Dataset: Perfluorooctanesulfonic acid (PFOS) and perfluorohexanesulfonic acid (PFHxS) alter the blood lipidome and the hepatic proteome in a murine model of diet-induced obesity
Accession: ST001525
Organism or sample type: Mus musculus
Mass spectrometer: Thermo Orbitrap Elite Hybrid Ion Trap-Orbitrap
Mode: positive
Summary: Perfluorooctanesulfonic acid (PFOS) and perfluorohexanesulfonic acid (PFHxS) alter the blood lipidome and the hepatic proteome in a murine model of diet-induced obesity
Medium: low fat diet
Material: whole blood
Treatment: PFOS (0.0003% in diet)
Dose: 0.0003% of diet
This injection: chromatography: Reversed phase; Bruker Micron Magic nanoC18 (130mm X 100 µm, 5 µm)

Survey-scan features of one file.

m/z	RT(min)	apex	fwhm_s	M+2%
395.080	2.90	5.4e3	29	-
368.888	2.90	3.5e3	21	-
350.864	2.90	3.4e3	33	-
428.855	2.90	2.8e3	32	-
438.974	2.90	2.6e3	22	-
381.061	2.90	2.4e3	14	-
442.301	2.90	2.2e3	21	-
421.329	2.90	2.1e3	19	-
359.240	2.90	1.9e3	22	-
368.902	2.90	1.9e3	14	-
356.881	2.90	1.6e3	10	-
380.970	2.90	1.6e3	26	-
354.873	2.90	1.6e3	31	-
426.891	2.90	1.6e3	20	-
454.922	2.90	1.5e3	16	-
379.084	2.90	1.4e3	10	-
532.899	2.90	1.3e3	14	-
382.917	2.90	1.2e3	16	-
483.076	2.90	1.2e3	36	-
406.892	2.90	1.2e3	17	-
541.068	2.90	1.1e3	18	-
382.150	2.90	1.0e3	10	-
379.052	2.90	1.0e3	20	-
446.941	2.90	9.2e2	13	-
606.882	2.90	7.7e2	16	-
574.855	2.90	7.1e2	16	-
469.329	2.92	3.5e3	19	-
470.098	2.92	3.5e3	42	-
384.129	2.92	2.7e3	12	-
350.987	2.92	2.6e3	19	-
527.157	2.92	2.0e3	26	-
506.832	2.92	2.0e3	35	-
368.134	2.92	2.0e3	12	-
412.876	2.92	1.7e3	26	-
354.118	2.92	1.5e3	16	-
481.154	2.92	1.5e3	34	-
520.847	2.92	1.5e3	28	-
433.089	2.92	1.3e3	26	-
361.032	2.92	1.1e3	48	-
514.889	2.92	1.1e3	13	-
